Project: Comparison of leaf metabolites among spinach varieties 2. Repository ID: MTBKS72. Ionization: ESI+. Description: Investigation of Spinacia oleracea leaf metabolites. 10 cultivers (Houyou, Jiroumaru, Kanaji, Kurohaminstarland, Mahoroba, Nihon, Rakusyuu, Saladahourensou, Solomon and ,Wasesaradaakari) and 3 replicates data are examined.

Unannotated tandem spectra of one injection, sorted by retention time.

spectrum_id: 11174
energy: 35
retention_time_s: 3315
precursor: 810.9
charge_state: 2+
mz: [666.0,679.9,680.5,722.7,736.3,737.0,788.1,1065.4,1164.5,1165.6]
abundance: [198,428,416,218,1000,744,316,126,275,130]

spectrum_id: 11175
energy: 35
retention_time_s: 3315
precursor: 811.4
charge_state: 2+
mz: [666.2,679.8,680.5,723.0,736.6,737.2,788.4,793.7,1164.5,1165.6]
abundance: [107,110,435,163,330,1000,179,90,86,182]

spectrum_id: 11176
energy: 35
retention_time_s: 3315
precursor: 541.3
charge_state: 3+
mz: [491.5,509.9,526.1,680.3,736.7,737.4]
abundance: [146,103,47,69,1000,170]

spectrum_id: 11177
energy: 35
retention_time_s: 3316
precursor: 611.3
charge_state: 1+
mz: [195.1,366.3,397.3,398.3,399.3,437.2,448.3,449.2,450.2,578.4]
abundance: [157,129,449,984,200,140,405,1000,225,284]

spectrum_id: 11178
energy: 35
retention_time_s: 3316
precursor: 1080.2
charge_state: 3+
mz: [608.8,835.4,878.3,879.6,892.7,897.4,964.6,1010.6,1053.7,1063.6]
abundance: [122,182,124,1000,149,179,891,964,637,130]

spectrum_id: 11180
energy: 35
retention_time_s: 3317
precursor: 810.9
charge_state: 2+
mz: [666.1,680.1,736.6,737.5,787.9,788.5,1065.5,1164.5,1165.6,1221.6]
abundance: [125,534,1000,79,116,114,84,177,94,72]

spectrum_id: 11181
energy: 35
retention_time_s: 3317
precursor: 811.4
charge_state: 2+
mz: [665.9,666.7,680.2,681.0,722.7,736.3,737.1,788.2,1164.5,1165.6]
abundance: [97,99,625,176,160,494,1000,201,192,156]

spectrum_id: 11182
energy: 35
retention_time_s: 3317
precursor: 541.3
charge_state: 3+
mz: [491.6,509.9,525.7,680.3,736.8,737.5]
abundance: [132,86,66,52,1000,70]

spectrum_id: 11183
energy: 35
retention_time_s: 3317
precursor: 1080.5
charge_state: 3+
mz: [675.8,767.2,879.4,898.6,966.6,1010.4,1030.8,1052.0,1052.8,1053.7]
abundance: [457,366,1000,322,256,797,360,296,560,830]

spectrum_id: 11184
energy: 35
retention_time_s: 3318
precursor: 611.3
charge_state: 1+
mz: [195.1,366.3,397.3,398.3,399.3,437.2,448.3,449.3,450.3,578.3]
abundance: [132,114,398,943,130,135,394,1000,147,292]

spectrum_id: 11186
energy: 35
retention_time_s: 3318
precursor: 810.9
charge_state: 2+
mz: [666.1,680.1,680.9,722.6,736.3,737.0,788.1,1065.5,1164.5,1165.7]
abundance: [173,720,113,211,1000,921,300,113,260,178]

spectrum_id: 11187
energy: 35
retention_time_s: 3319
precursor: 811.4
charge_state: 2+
mz: [666.5,679.8,680.5,723.1,736.6,737.5,787.9,788.6,1164.5,1165.5]
abundance: [108,258,431,80,1000,243,93,142,159,156]

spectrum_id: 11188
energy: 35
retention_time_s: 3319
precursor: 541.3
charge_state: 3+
mz: [491.6,498.1,509.9,526.0,680.4,736.8]
abundance: [128,44,96,57,49,1000]

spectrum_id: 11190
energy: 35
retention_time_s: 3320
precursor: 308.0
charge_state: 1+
mz: [175.1,202.0,208.2,209.1,244.1,245.2,266.0,280.1]
abundance: [98,289,75,91,888,153,453,1000]

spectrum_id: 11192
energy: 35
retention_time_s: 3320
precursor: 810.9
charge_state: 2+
mz: [666.1,680.1,722.6,736.5,737.4,788.1,1065.5,1164.5,1165.6,1221.5]
abundance: [133,496,146,1000,82,163,75,148,74,74]

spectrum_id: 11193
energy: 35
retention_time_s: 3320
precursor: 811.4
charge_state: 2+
mz: [666.1,679.8,680.5,722.8,736.3,737.1,788.2,802.1,1164.5,1165.6]
abundance: [100,200,434,138,368,1000,177,90,123,154]

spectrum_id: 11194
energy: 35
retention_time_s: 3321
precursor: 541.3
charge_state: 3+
mz: [491.6,498.2,509.9,526.0,680.2,736.8,737.4]
abundance: [186,41,129,72,51,1000,172]

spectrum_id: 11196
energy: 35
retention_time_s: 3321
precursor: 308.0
mz: [175.0,202.0,208.1,209.2,244.0,245.1,266.0,280.1]
abundance: [74,295,84,96,910,136,474,1000]

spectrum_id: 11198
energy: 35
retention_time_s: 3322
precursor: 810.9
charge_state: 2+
mz: [666.1,680.0,723.2,736.6,737.5,788.2,793.3,1065.5,1164.6,1165.6]
abundance: [134,450,75,1000,100,178,102,79,162,72]

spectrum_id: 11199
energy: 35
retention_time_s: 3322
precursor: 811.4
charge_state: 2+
mz: [666.2,679.8,680.5,723.1,736.7,737.5,788.2,793.6,1164.6,1165.6]
abundance: [118,250,344,98,1000,185,209,83,155,141]

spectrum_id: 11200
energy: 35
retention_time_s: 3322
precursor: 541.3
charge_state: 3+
mz: [491.6,509.8,526.0,680.5,736.8,737.4]
abundance: [137,86,66,49,1000,166]

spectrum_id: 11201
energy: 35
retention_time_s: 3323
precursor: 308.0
mz: [175.1,202.0,208.1,209.1,244.1,245.1,266.0,280.0]
abundance: [94,310,82,86,891,118,439,1000]

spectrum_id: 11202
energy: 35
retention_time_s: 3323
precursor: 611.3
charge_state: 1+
mz: [195.1,366.3,397.3,398.3,399.3,437.3,448.3,449.3,450.2,578.2]
abundance: [149,114,428,946,197,145,452,1000,247,300]

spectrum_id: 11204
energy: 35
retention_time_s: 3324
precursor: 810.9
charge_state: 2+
mz: [665.9,679.9,680.5,736.6,737.5,788.1,1065.4,1164.5,1165.5,1221.5]
abundance: [130,326,205,1000,116,207,87,206,99,72]

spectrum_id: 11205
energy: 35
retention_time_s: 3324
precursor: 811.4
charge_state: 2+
mz: [666.3,680.2,680.9,723.0,736.7,737.5,788.4,793.6,1164.5,1165.5]
abundance: [135,466,241,162,1000,427,221,142,85,189]

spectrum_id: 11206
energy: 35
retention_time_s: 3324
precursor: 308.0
mz: [175.1,202.0,208.1,209.2,244.0,245.2,265.9,280.2]
abundance: [83,296,68,92,874,125,477,1000]

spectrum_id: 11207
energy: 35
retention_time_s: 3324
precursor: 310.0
mz: [202.0,204.0,209.1,244.0,245.1,246.1,247.2,268.0,281.2,282.0]
abundance: [105,188,66,303,117,614,86,500,81,1000]

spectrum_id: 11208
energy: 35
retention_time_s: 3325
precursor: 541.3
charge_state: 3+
mz: [491.2,491.8,498.2,510.0,525.9,736.8,737.4]
abundance: [42,178,64,151,159,1000,355]

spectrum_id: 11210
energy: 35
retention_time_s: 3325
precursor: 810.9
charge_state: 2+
mz: [665.8,680.1,722.7,736.6,737.5,788.0,793.2,1164.6,1165.5,1221.6]
abundance: [92,523,117,1000,108,178,91,204,84,74]

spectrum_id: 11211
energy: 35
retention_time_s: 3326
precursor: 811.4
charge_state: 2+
mz: [680.1,681.0,722.4,723.1,736.7,737.5,788.2,801.8,1164.5,1165.5]
abundance: [395,91,71,71,1000,168,161,67,120,108]

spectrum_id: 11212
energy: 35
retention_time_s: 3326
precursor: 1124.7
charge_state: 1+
mz: [994.6,995.6,1038.7,1065.7,1066.7,1105.7,1106.7]
abundance: [78,65,41,949,1000,215,265]

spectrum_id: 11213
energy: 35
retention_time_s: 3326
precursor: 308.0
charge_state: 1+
mz: [175.0,202.1,208.1,209.2,244.0,245.1,265.9,280.1]
abundance: [82,304,82,93,912,150,490,1000]

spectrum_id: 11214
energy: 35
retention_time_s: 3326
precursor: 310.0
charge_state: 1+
mz: [177.0,202.0,204.0,208.1,244.0,245.2,246.1,247.2,268.0,282.1]
abundance: [65,108,188,68,287,76,512,70,619,1000]

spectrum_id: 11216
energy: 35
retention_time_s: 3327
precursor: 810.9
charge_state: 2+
mz: [666.1,680.1,722.4,723.1,736.6,788.1,793.6,1065.5,1164.5,1165.6]
abundance: [120,459,69,67,1000,172,65,67,175,102]

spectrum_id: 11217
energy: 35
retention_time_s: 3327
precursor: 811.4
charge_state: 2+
mz: [666.2,680.2,723.1,736.7,737.6,788.2,793.6,801.9,1164.6,1165.5]
abundance: [108,485,88,1000,194,172,79,83,127,116]

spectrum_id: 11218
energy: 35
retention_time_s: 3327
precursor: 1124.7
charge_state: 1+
mz: [994.6,995.7,1065.7,1066.6,1105.7,1106.7]
abundance: [78,61,1000,979,227,258]

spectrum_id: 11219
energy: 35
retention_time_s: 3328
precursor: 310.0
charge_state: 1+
mz: [177.1,202.0,204.0,208.1,209.1,244.0,246.0,247.2,267.9,282.1]
abundance: [47,91,183,50,45,278,577,104,521,1000]

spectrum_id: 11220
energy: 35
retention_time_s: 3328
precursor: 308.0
mz: [175.0,202.0,208.1,209.2,244.1,245.2,266.0,280.1]
abundance: [74,289,77,109,931,148,475,1000]

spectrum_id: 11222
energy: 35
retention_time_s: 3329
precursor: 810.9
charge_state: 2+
mz: [666.1,679.9,680.6,736.3,737.1,788.6,793.2,1065.5,1164.6,1165.6]
abundance: [139,429,369,1000,813,136,124,133,246,147]

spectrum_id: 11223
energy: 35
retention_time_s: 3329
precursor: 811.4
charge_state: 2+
mz: [666.4,680.1,681.0,723.0,736.7,737.5,788.2,1065.5,1164.6,1165.6]
abundance: [92,502,110,87,1000,249,156,65,117,113]

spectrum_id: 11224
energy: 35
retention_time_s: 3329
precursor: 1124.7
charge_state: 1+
mz: [994.5,995.6,1038.7,1065.7,1066.6,1105.7,1106.7]
abundance: [67,76,45,896,1000,193,284]

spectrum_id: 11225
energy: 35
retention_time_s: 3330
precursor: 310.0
mz: [177.0,202.0,204.1,208.1,209.1,244.2,246.0,247.1,268.0,282.0]
abundance: [50,95,182,50,61,274,572,68,555,1000]

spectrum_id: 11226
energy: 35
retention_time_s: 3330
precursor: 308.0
mz: [175.0,202.0,208.1,209.2,244.1,245.1,266.0,280.0]
abundance: [93,297,83,101,922,110,521,1000]

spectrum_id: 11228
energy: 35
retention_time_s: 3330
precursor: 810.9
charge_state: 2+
mz: [666.1,679.8,680.5,722.6,736.3,737.0,788.1,793.2,1164.6,1165.6]
abundance: [212,424,421,203,1000,819,324,154,309,165]

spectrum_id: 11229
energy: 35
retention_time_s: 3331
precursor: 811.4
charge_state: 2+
mz: [666.2,679.9,680.5,722.7,736.8,737.6,788.3,793.9,1164.5,1165.5]
abundance: [90,153,403,109,1000,243,131,85,147,138]

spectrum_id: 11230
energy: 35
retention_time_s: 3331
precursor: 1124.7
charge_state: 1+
mz: [994.6,995.7,1065.7,1066.6,1105.7,1106.7]
abundance: [62,80,698,1000,174,235]

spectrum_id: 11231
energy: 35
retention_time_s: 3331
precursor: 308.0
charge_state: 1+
mz: [175.0,180.1,202.0,208.1,209.0,244.1,245.1,265.9,280.0]
abundance: [82,43,314,81,84,816,120,509,1000]

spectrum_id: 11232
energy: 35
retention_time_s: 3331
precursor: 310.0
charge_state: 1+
mz: [177.0,202.0,204.1,208.1,244.1,245.3,246.1,247.1,267.9,282.1]
abundance: [61,97,235,53,291,61,527,76,513,1000]

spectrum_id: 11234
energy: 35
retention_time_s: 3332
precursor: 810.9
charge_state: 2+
mz: [666.0,680.2,722.6,736.3,737.0,788.1,793.5,1065.5,1164.6,1165.6]
abundance: [200,826,204,1000,733,295,131,113,320,145]

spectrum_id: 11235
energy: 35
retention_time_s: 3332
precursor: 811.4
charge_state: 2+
mz: [666.3,680.3,681.1,736.8,737.5,788.5,793.7,1164.5,1165.6,1222.6]
abundance: [146,395,160,1000,312,169,100,96,225,103]

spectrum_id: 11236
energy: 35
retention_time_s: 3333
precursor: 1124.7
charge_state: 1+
mz: [994.6,995.6,1065.7,1066.6,1105.7,1106.7]
abundance: [76,56,1000,867,225,216]

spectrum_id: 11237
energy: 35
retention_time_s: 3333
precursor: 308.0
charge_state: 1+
mz: [175.0,202.0,208.1,209.1,244.1,245.1,266.1,280.1]
abundance: [81,292,75,82,887,114,497,1000]

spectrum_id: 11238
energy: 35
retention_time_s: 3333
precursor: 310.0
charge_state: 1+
mz: [177.0,202.0,204.1,208.0,209.2,244.1,246.1,247.1,268.0,282.0]
abundance: [52,94,195,46,74,261,604,87,552,1000]

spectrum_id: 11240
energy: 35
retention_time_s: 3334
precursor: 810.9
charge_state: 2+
mz: [666.0,679.8,680.5,722.6,736.6,737.6,787.9,788.7,793.2,1164.5]
abundance: [126,305,323,139,1000,116,116,123,100,172]

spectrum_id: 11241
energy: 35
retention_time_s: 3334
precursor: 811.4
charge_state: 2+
mz: [666.1,679.8,680.5,722.7,736.7,737.5,788.1,801.8,1164.5,1165.5]
abundance: [98,197,333,113,1000,183,168,82,122,133]

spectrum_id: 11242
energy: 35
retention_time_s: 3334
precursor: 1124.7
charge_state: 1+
mz: [994.7,995.7,1065.7,1066.6,1105.7,1106.7]
abundance: [80,62,1000,812,217,226]

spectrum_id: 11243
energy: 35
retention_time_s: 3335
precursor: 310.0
mz: [177.0,202.0,204.0,209.2,244.0,245.2,246.0,247.2,268.0,282.0]
abundance: [48,100,200,55,302,50,545,69,530,1000]

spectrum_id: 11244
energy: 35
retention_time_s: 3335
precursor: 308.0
mz: [175.0,202.0,208.2,209.1,244.1,245.0,265.9,280.0]
abundance: [94,299,84,95,901,124,510,1000]

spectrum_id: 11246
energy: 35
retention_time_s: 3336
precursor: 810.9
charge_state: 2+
mz: [665.8,679.8,680.4,722.5,736.6,737.4,787.9,1065.6,1164.5,1165.6]
abundance: [79,260,212,100,1000,82,89,73,130,90]

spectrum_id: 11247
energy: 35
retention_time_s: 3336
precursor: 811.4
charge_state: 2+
mz: [666.3,680.1,681.0,723.1,736.7,737.6,788.4,1164.6,1165.6,1222.5]
abundance: [122,505,113,123,1000,295,239,120,135,73]

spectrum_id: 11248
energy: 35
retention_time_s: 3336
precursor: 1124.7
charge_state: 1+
mz: [994.6,995.7,1065.7,1066.7,1105.7,1106.7]
abundance: [57,59,733,1000,146,233]

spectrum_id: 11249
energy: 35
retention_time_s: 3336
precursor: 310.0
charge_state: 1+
mz: [177.1,201.9,204.0,208.1,209.2,244.1,246.0,247.2,268.0,282.0]
abundance: [71,96,172,46,64,273,599,103,527,1000]

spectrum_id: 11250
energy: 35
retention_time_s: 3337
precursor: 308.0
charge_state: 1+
mz: [175.0,202.0,208.1,209.1,244.1,245.1,266.0,280.0]
abundance: [93,314,78,99,913,125,524,1000]

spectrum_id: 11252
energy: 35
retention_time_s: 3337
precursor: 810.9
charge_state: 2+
mz: [666.1,680.2,722.6,736.6,788.1,793.6,1065.5,1164.5,1165.5,1221.6]
abundance: [119,561,129,1000,191,84,89,171,93,65]

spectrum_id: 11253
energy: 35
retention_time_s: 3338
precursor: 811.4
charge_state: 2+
mz: [666.1,680.1,681.0,723.1,736.7,737.5,788.5,801.9,1164.6,1165.5]
abundance: [101,443,99,105,1000,245,206,96,151,136]

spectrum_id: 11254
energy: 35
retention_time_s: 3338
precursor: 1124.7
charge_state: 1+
mz: [994.6,995.7,1065.7,1066.6,1105.7,1106.7]
abundance: [52,61,507,1000,106,250]

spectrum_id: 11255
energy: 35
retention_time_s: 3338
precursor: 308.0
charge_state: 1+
mz: [175.1,202.0,208.1,209.1,244.1,245.1,266.0,280.0]
abundance: [77,299,81,96,840,96,520,1000]

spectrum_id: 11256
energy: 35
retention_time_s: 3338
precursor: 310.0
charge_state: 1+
mz: [202.0,204.1,209.1,244.0,245.2,246.1,247.2,268.0,281.3,282.0]
abundance: [109,177,79,298,110,551,87,579,72,1000]

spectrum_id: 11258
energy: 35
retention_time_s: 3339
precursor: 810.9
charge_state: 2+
mz: [666.1,680.1,722.7,736.6,737.5,787.9,788.6,793.3,1164.6,1165.6]
abundance: [124,485,141,1000,110,95,119,79,151,98]

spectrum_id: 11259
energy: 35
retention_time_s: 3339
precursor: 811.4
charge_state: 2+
mz: [666.3,680.2,680.9,723.0,736.7,737.6,788.5,793.8,1164.6,1165.5]
abundance: [136,491,113,175,1000,329,286,94,97,150]

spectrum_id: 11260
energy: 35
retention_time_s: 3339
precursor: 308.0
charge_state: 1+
mz: [175.1,202.0,208.1,209.2,244.0,245.1,265.9,280.1]
abundance: [91,281,76,84,831,132,501,1000]

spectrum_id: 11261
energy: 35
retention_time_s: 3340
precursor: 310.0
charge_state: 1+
mz: [177.1,202.1,204.0,209.1,244.1,245.2,246.1,247.2,268.0,282.0]
abundance: [67,104,179,80,305,48,572,77,530,1000]

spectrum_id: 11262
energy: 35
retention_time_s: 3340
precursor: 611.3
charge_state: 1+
mz: [195.1,366.3,397.3,398.3,399.3,437.2,448.3,449.3,450.2,578.3]
abundance: [142,114,429,840,174,138,402,1000,196,273]

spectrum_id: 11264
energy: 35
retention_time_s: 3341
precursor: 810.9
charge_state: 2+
mz: [666.1,680.1,722.7,727.8,736.4,737.1,788.2,793.3,1164.6,1165.6]
abundance: [225,833,166,107,1000,787,222,136,314,171]

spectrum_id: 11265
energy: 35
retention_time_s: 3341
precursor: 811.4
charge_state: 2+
mz: [666.2,680.1,681.0,722.8,736.7,737.5,788.3,789.0,1164.6,1165.6]
abundance: [137,444,101,134,1000,254,192,79,146,135]

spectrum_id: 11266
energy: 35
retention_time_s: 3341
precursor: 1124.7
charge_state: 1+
mz: [994.6,995.6,1065.7,1066.7,1096.7,1105.7,1106.7]
abundance: [79,73,981,1000,41,219,266]

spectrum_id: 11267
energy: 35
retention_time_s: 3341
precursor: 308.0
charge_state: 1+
mz: [175.0,202.0,208.0,209.2,244.1,245.0,265.9,280.0]
abundance: [72,240,83,85,757,113,481,1000]

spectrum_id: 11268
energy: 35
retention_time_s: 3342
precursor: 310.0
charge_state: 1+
mz: [202.1,204.0,209.1,244.1,245.2,246.0,247.0,268.0,281.3,282.1]
abundance: [101,202,69,303,100,591,92,608,81,1000]

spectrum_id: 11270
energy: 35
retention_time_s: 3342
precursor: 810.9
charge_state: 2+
mz: [665.8,680.1,722.6,736.4,737.0,788.1,1065.5,1164.5,1165.6,1221.6]
abundance: [138,820,217,1000,937,331,166,323,158,155]

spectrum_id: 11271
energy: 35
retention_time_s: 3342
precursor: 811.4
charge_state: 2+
mz: [666.2,680.2,681.0,722.7,736.8,737.4,788.3,793.6,1164.5,1165.6]
abundance: [128,483,196,132,1000,273,245,112,99,179]

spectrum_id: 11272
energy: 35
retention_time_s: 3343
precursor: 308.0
mz: [175.0,202.0,208.0,209.1,244.1,245.2,265.9,279.9]
abundance: [98,298,75,111,879,115,531,1000]

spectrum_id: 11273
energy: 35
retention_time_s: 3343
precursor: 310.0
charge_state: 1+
mz: [177.0,202.0,204.1,209.1,244.1,245.3,246.1,247.2,267.9,282.0]
abundance: [51,91,197,62,298,97,579,86,569,1000]

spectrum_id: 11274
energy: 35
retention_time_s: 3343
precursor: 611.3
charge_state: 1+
mz: [195.1,366.3,397.3,398.3,399.3,437.2,448.3,449.3,450.3,578.4]
abundance: [134,113,448,966,141,148,411,1000,153,291]

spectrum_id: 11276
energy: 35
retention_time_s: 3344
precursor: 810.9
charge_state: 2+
mz: [666.1,680.2,722.6,736.3,737.0,788.2,1065.5,1164.6,1165.6,1221.6]
abundance: [171,910,199,1000,929,352,131,355,174,146]

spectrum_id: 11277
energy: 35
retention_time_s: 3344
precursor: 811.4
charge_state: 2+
mz: [666.1,680.2,681.0,722.6,736.3,737.0,788.2,793.6,1164.5,1165.6]
abundance: [139,655,88,149,674,1000,220,117,188,142]

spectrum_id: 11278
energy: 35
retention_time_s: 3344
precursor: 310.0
mz: [201.9,203.9,209.2,244.0,245.1,246.0,247.1,267.9,281.4,282.0]
abundance: [86,211,70,308,63,605,88,497,73,1000]

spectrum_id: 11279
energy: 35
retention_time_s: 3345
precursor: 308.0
mz: [175.0,202.1,208.2,209.2,244.0,245.1,266.0,280.1]
abundance: [73,274,74,109,933,128,532,1000]

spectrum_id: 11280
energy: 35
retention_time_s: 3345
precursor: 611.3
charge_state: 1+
mz: [195.1,366.3,397.3,398.3,399.3,437.2,448.3,449.2,450.2,578.3]
abundance: [134,122,441,896,185,140,437,1000,233,259]

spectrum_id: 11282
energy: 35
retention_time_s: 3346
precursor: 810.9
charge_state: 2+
mz: [666.5,680.1,722.7,736.6,737.4,787.8,788.5,793.6,1164.6,1221.7]
abundance: [72,491,148,1000,101,121,117,105,203,70]

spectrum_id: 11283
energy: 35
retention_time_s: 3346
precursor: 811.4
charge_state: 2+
mz: [666.1,680.1,681.0,722.7,736.3,737.0,788.1,1065.5,1164.5,1165.5]
abundance: [164,779,112,172,820,1000,248,121,236,178]

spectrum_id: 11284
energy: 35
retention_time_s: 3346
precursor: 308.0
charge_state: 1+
mz: [175.1,202.0,208.1,209.1,244.1,245.1,266.0,280.0]
abundance: [99,266,55,80,834,123,485,1000]

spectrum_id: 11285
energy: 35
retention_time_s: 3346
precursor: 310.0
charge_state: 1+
mz: [177.0,202.0,204.1,208.1,244.1,245.3,246.1,247.1,267.9,282.0]
abundance: [75,99,181,72,281,101,557,82,539,1000]

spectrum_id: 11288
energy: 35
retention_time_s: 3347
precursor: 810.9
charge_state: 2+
mz: [666.1,679.8,680.5,722.7,736.6,788.2,793.6,1065.5,1164.6,1165.5]
abundance: [129,269,264,126,1000,184,72,71,164,82]

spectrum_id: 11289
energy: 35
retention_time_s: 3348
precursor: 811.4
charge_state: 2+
mz: [666.2,680.2,681.1,722.8,736.7,737.5,788.5,793.7,1164.5,1165.5]
abundance: [121,572,159,115,1000,399,281,150,123,190]

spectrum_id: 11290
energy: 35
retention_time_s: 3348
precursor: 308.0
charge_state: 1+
mz: [175.0,202.0,208.1,209.2,244.1,245.2,266.0,280.0]
abundance: [77,265,80,84,895,131,513,1000]

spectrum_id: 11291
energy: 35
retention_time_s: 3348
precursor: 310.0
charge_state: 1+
mz: [177.0,202.0,204.0,209.1,244.1,245.1,246.0,247.0,267.9,282.0]
abundance: [52,107,182,73,310,65,585,86,528,1000]

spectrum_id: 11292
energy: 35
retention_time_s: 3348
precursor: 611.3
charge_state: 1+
mz: [195.1,366.3,397.3,398.3,399.3,437.3,448.3,449.2,450.2,578.3]
abundance: [145,112,443,951,164,147,425,1000,198,327]

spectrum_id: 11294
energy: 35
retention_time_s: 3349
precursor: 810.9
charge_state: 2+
mz: [666.0,680.1,722.7,736.4,737.0,788.6,793.2,1065.5,1164.5,1165.5]
abundance: [221,816,194,1000,874,170,173,135,260,146]

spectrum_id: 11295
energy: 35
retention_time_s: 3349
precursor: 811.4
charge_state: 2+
mz: [679.9,680.6,723.1,736.7,737.5,787.9,788.6,793.2,1164.6,1165.6]
abundance: [246,285,84,1000,184,109,119,81,155,95]

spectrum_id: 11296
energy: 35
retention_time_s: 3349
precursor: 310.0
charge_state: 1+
mz: [202.1,204.1,208.3,244.0,245.2,246.1,247.1,268.0,281.2,282.1]
abundance: [103,158,50,276,86,591,84,516,51,1000]

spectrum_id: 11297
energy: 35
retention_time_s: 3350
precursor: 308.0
mz: [175.1,180.1,201.9,208.1,209.2,244.1,245.2,265.9,280.0]
abundance: [88,43,279,83,87,849,121,483,1000]

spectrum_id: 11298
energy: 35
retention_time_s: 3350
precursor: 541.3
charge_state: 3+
mz: [491.6,498.3,509.9,526.1,680.6,736.9]
abundance: [138,41,68,85,50,1000]

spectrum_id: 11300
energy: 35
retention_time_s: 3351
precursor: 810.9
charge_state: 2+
mz: [666.1,680.1,722.7,736.3,737.0,787.9,788.6,1065.5,1164.5,1165.5]
abundance: [213,825,206,1000,952,196,195,158,278,174]

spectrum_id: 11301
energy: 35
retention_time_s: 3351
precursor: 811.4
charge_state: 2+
mz: [666.5,680.2,681.0,723.1,736.8,737.6,788.4,1164.6,1165.6,1222.7]
abundance: [113,531,121,123,1000,258,188,102,161,84]

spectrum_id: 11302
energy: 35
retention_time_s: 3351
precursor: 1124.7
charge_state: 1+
mz: [995.7,1065.7,1066.6,1096.8,1105.7,1106.7]
abundance: [72,460,1000,41,105,241]

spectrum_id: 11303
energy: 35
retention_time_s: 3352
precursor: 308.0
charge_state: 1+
mz: [175.0,180.1,202.1,208.0,209.1,244.1,245.1,266.0,280.0]
abundance: [72,41,231,69,83,880,111,558,1000]

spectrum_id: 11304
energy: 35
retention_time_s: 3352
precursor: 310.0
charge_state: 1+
mz: [177.1,202.0,204.0,209.2,244.1,245.2,246.1,247.2,267.9,282.0]
abundance: [65,106,168,67,301,106,583,79,530,1000]

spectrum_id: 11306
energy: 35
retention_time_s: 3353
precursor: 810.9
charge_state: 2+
mz: [666.1,680.1,722.9,736.6,737.4,788.1,1065.5,1164.6,1165.6,1221.6]
abundance: [111,554,87,1000,130,154,78,181,101,70]

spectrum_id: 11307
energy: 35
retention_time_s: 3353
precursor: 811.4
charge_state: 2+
mz: [666.2,680.2,681.0,723.1,736.7,737.5,788.5,802.1,1164.5,1165.5]
abundance: [128,471,133,108,1000,285,237,84,125,140]

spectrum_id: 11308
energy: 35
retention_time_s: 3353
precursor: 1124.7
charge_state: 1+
mz: [994.6,995.8,1038.7,1065.8,1066.7,1105.8,1106.7]
abundance: [48,94,49,993,1000,229,251]

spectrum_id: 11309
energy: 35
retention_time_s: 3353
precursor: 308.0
mz: [175.0,202.0,208.1,209.0,244.1,245.2,266.0,280.0]
abundance: [77,272,76,68,884,132,529,1000]

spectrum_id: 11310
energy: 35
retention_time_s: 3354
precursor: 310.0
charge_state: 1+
mz: [177.1,202.0,204.0,208.1,244.1,245.3,246.1,247.1,268.0,282.0]
abundance: [58,109,183,55,260,87,521,90,515,1000]

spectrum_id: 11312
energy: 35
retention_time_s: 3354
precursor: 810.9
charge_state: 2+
mz: [666.1,680.1,722.6,736.6,737.4,788.1,793.1,1164.6,1165.6,1221.5]
abundance: [127,503,128,1000,156,230,81,157,85,92]

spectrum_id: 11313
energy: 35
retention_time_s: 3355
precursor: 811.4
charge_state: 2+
mz: [666.2,680.3,681.1,722.8,736.7,737.5,788.5,794.0,1164.5,1165.6]
abundance: [125,516,119,119,1000,334,239,92,118,191]

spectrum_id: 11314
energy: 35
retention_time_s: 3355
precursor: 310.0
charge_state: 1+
mz: [177.0,202.1,204.0,208.1,244.0,245.2,246.0,247.2,267.9,282.1]
abundance: [51,80,145,49,287,68,432,69,491,1000]

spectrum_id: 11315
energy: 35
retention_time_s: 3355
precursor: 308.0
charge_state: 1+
mz: [175.0,202.0,208.1,209.2,244.0,245.1,266.0,280.1]
abundance: [99,242,87,105,840,112,478,1000]

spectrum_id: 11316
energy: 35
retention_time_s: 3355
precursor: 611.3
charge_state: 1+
mz: [195.1,366.4,397.3,398.3,399.3,437.3,448.3,449.3,450.3,578.3]
abundance: [135,119,402,1000,160,137,475,957,157,294]

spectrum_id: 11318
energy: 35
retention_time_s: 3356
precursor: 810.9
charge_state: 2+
mz: [665.9,680.0,722.5,736.4,737.0,787.8,788.4,1164.6,1165.5,1221.6]
abundance: [156,806,150,1000,803,169,156,216,195,207]
